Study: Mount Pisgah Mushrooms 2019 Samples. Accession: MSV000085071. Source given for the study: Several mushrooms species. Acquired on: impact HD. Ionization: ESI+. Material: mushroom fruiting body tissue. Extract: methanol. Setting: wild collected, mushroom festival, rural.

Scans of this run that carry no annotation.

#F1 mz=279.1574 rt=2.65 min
mz,intensity
166.0654,15
131.0254,2
121.0587,4
120.0556,62
103.0277,3
87.0712,4
86.0675,100
69.0387,6

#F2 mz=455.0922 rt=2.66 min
mz,intensity
339.0785,37
337.0602,28
244.1033,28
243.1190,31
215.1222,100
163.0181,29
136.0522,38
121.0038,58
116.0449,30
86.0678,34

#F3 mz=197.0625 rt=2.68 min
mz,intensity
197.0620,13
138.0396,7
137.0362,100
127.0145,4
124.0266,15
111.0177,5
95.0206,5
91.0263,8
84.9988,5
79.0238,4

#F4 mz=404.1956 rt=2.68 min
mz,intensity
231.0816,74
197.1099,48
167.0616,55
159.0705,38
146.0954,100
129.0423,37
120.0560,70
102.0283,89
86.0678,99
84.0154,50

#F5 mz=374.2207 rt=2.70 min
mz,intensity
215.1220,83
203.0855,13
199.1618,14
197.1098,67
181.0785,18
170.0963,16
129.0416,25
102.0277,30
86.0674,100
84.0154,27

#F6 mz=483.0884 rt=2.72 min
mz,intensity
381.0523,14
356.0757,22
355.0721,92
354.0606,17
353.0563,74
245.0295,26
203.0163,48
179.0145,36
175.0190,33
137.0000,100

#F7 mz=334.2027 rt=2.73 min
mz,intensity
334.2033,7
217.0330,4
189.0914,10
188.0881,100
173.1078,17
132.0291,7
131.0251,69
120.0561,9
103.0275,5
86.0678,10

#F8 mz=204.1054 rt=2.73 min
mz,intensity
188.0552,7
187.0193,10
162.0329,24
158.0980,12
144.0225,14
120.0550,64
105.0453,8
103.0277,39
86.0679,100
84.0503,10

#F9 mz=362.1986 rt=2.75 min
mz,intensity
264.1289,13
263.1252,100
201.1050,14
169.1131,8
166.0652,6
156.0804,4
120.0555,10
86.0677,7
72.0498,4
70.0341,22

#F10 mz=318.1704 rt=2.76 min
mz,intensity
205.0798,10
203.1213,11
189.0548,10
188.0515,100
159.0700,10
157.1119,22
146.0375,40
144.0581,6
132.0777,17
86.0676,72

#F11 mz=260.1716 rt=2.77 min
mz,intensity
217.0322,7
202.1048,24
201.0926,6
132.0261,9
131.0251,100
121.0050,8
120.0551,9
103.0263,13
99.0168,9
85.0000,36

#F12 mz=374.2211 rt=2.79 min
mz,intensity
243.1185,42
242.1355,21
215.1222,68
197.1097,71
132.0779,25
129.0417,12
120.0563,16
102.0276,25
86.0675,100
84.0157,15

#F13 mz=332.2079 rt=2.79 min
mz,intensity
253.0717,41
237.0740,11
235.0602,25
219.1178,17
201.1044,12
188.0870,14
173.1088,98
147.0212,11
132.0778,15
86.0678,100

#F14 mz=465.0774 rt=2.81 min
mz,intensity
355.0716,42
354.0597,23
353.0574,93
245.0293,49
227.0178,38
203.0163,25
179.0148,30
177.0349,32
175.0192,47
137.0001,100

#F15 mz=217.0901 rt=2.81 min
mz,intensity
217.0901,8
173.0604,44
155.0485,100
137.0363,5
127.0506,19
113.0334,25
111.0183,71
101.0326,17
99.0166,8
83.0196,45

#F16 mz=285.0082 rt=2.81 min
mz,intensity
156.9924,5
155.9896,91
131.9900,4
129.9928,12
110.0333,7
109.0216,5
108.0181,100
93.0244,4
92.0214,77
65.0071,3

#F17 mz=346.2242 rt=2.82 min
mz,intensity
233.1337,28
215.1215,12
187.1253,28
185.1451,29
152.0853,13
142.0996,17
132.0779,17
86.0678,100
74.0300,8
72.0501,13

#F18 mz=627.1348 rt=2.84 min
mz,intensity
507.0892,17
381.0525,57
356.0758,21
355.0729,100
353.0571,64
245.0294,32
203.0166,20
179.0141,22
175.0192,43
137.0002,50

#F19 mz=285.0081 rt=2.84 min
mz,intensity
157.0580,4
155.9888,86
137.0022,6
129.9919,9
121.0031,11
110.0323,6
108.0181,100
105.0424,5
92.0209,74
86.0676,9

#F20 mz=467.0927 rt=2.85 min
mz,intensity
365.0572,18
340.0800,24
339.0764,100
338.0643,18
337.0610,82
245.0293,17
203.0162,54
175.0193,42
163.0179,50
121.0034,93

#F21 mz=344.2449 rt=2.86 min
mz,intensity
231.1541,12
229.1384,18
213.1420,8
188.0733,7
185.1456,66
132.0771,9
87.0711,7
86.0676,100
72.0500,19
70.0341,8

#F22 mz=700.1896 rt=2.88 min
mz,intensity
491.0932,33
365.0568,70
340.0801,20
339.0772,100
337.0612,39
249.1086,29
245.0298,21
221.1122,23
175.0191,24
121.0032,27

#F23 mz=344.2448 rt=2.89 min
mz,intensity
245.1712,14
233.1334,5
231.1538,13
213.1416,5
199.1620,22
185.1455,53
173.1077,7
132.0776,13
86.0675,100
72.0500,19

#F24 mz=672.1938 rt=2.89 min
mz,intensity
461.0828,26
365.0586,80
340.0804,28
339.0779,100
337.0603,46
245.0294,40
216.0456,40
175.0189,38
147.0211,40
121.0033,37

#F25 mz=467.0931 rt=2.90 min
mz,intensity
355.0725,65
353.0580,63
339.0754,48
277.0558,100
245.0293,71
203.0162,46
175.0191,53
163.0185,44
136.9997,96
121.0034,54

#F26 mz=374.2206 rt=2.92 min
mz,intensity
263.1242,45
201.1058,92
188.0519,28
183.0934,100
156.0799,28
146.0947,54
138.0679,24
120.0566,57
102.0270,25
86.0680,64

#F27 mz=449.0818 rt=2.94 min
mz,intensity
339.0759,42
338.0647,23
337.0610,100
245.0295,43
227.0176,40
203.0162,26
177.0350,31
175.0189,49
163.0181,39
121.0034,79

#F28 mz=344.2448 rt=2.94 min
mz,intensity
231.1533,13
229.1397,8
186.1483,8
185.1458,100
173.1087,13
146.0950,21
132.0793,9
128.0825,8
86.0675,92
72.0503,27

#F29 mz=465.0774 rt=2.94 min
mz,intensity
365.0564,29
339.0765,57
337.0607,70
245.0291,62
227.0171,35
205.0321,94
175.0187,46
163.0174,43
137.0000,49
121.0034,100

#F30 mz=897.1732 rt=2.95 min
mz,intensity
450.0840,28
449.0815,100
432.0728,13
431.0694,51
389.0574,19
365.0570,34
339.0770,49
287.0431,16
245.0300,53
121.0035,13

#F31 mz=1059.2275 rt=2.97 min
mz,intensity
612.1422,25
611.1400,82
515.0937,23
492.0981,28
491.0942,100
461.0834,30
449.0826,45
435.0679,22
365.0588,68
339.0765,70

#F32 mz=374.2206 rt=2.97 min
mz,intensity
257.1358,34
229.1384,56
201.1055,51
197.1107,48
185.1454,50
146.0949,48
121.0021,27
120.0559,58
86.0678,100
72.0499,36

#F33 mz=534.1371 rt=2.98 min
mz,intensity
465.0762,41
447.0648,23
423.0657,22
381.0538,49
355.0730,100
353.0565,58
245.0293,65
179.0143,21
175.0186,31
137.0002,50

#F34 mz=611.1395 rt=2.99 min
mz,intensity
365.0565,52
340.0803,19
339.0765,100
338.0642,15
337.0613,63
245.0299,29
203.0159,20
175.0186,43
163.0184,26
121.0036,46

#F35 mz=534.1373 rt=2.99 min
mz,intensity
465.0771,33
381.0518,63
355.0723,100
353.0564,65
337.0613,35
245.0291,76
227.0171,30
203.0158,28
175.0183,47
137.0006,69

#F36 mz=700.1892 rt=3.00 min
mz,intensity
491.0925,46
365.0571,87
355.0704,30
340.0825,29
339.0776,100
337.0614,38
245.0302,34
175.0185,44
163.0178,30
121.0036,35

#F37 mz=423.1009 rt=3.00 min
mz,intensity
339.0760,34
338.0643,20
337.0611,100
309.0641,23
281.0688,24
203.0160,23
175.0188,47
163.0179,27
147.0217,17
121.0036,56

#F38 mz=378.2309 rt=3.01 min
mz,intensity
263.1255,29
247.0083,6
233.1478,13
229.1383,10
180.0817,15
173.1076,14
121.0591,8
120.0558,100
86.0667,19
70.0343,9

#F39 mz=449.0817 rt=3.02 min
mz,intensity
339.0765,90
338.0646,23
337.0614,84
245.0298,65
227.0176,32
203.0163,50
177.0348,24
175.0192,43
163.0180,59
121.0037,100

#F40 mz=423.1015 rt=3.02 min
mz,intensity
339.0767,38
338.0653,25
337.0612,100
309.0656,24
281.0695,34
203.0175,21
175.0191,60
163.0169,35
147.0217,19
121.0032,58

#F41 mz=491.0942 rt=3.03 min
mz,intensity
379.0736,46
262.1036,36
245.0281,35
205.0319,35
175.0199,35
163.0177,100
153.0321,47
147.0234,41
120.0560,96
86.0668,28

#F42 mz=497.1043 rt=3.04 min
mz,intensity
381.0530,19
356.0762,22
355.0724,100
354.0603,14
353.0570,59
245.0296,25
203.0165,40
179.0143,29
175.0191,30
137.0002,77

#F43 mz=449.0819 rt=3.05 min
mz,intensity
339.0763,86
337.0616,88
245.0296,67
227.0188,41
203.0164,50
177.0355,37
175.0187,48
163.0189,64
147.0220,25
121.0034,100

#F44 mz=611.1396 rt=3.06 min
mz,intensity
491.0930,23
366.0607,16
365.0576,72
340.0805,23
339.0773,100
337.0606,78
245.0290,35
175.0187,51
163.0184,32
121.0041,54

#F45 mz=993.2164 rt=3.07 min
mz,intensity
497.1039,21
466.0802,11
465.0768,36
447.0665,8
382.0569,9
381.0537,34
365.0938,18
356.0758,25
355.0728,100
245.0299,10

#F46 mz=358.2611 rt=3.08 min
mz,intensity
247.0080,5
245.1712,11
199.1627,47
179.0119,5
163.0189,5
136.9995,12
131.0268,7
130.0616,8
86.0678,100
84.0535,7

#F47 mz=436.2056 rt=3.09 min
mz,intensity
337.0613,100
309.0645,22
245.0292,59
227.0179,83
199.0213,23
177.0347,75
175.0191,44
163.0177,28
159.0628,34
121.0037,39

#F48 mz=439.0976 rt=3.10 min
mz,intensity
338.0647,27
337.0612,100
245.0294,66
227.0176,77
222.0956,23
199.0204,24
177.0349,69
175.0194,49
163.0187,32
121.0035,48

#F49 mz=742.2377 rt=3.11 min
mz,intensity
449.0819,15
423.0995,15
391.0735,15
365.0922,21
365.0573,45
340.0793,22
339.0768,100
337.0620,18
175.0192,17
121.0033,20

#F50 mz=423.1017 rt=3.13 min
mz,intensity
340.0786,19
339.0768,75
338.0646,13
337.0612,55
309.0642,13
281.0677,15
203.0160,61
175.0190,26
163.0182,47
121.0034,100

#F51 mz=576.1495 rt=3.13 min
mz,intensity
449.0809,26
407.0689,36
365.0569,58
339.0762,100
337.0609,73
245.0296,68
175.0189,36
163.0179,32
128.0464,44
121.0033,59

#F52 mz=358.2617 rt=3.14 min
mz,intensity
247.1520,17
243.1554,69
199.1620,32
187.1243,70
186.1091,25
184.0798,17
146.0950,58
128.0388,19
86.0673,100
70.0335,13

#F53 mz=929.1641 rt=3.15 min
mz,intensity
466.0799,29
465.0769,100
447.0662,68
423.0639,22
405.0537,33
381.0534,40
355.0733,31
339.0771,45
337.0616,37
245.0300,29

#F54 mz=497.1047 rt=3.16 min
mz,intensity
395.0367,23
355.0712,48
354.0601,26
353.0565,100
339.0763,53
245.0293,29
203.0163,49
175.0190,58
137.0003,63
121.0037,38

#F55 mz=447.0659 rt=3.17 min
mz,intensity
381.0562,23
339.0759,17
338.0673,19
337.0606,100
312.0412,26
294.0280,16
227.0168,16
175.0199,16
163.0177,21
121.0035,49

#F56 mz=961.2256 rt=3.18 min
mz,intensity
481.1087,21
450.0851,9
449.0819,32
431.0716,9
366.0607,6
365.0576,32
340.0804,21
339.0768,100
245.0303,7
121.0037,6

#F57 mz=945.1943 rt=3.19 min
mz,intensity
481.1090,20
465.0768,13
450.0846,11
449.0820,40
431.0705,10
366.0602,7
365.0575,30
340.0802,20
339.0768,100
245.0295,11

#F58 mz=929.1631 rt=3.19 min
mz,intensity
466.0807,27
465.0771,100
447.0661,20
423.0653,20
405.0539,8
381.0532,13
355.0726,22
287.0425,7
245.0298,20
137.0002,7

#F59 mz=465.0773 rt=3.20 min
mz,intensity
381.0520,30
355.0722,77
353.0569,100
245.0297,59
227.0175,32
203.0161,38
179.0145,34
177.0348,30
175.0189,46
137.0000,99

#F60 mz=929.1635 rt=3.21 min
mz,intensity
466.0800,24
465.0769,100
447.0660,22
423.0653,23
405.0533,8
381.0533,17
355.0726,28
287.0417,8
245.0297,24
136.9994,8
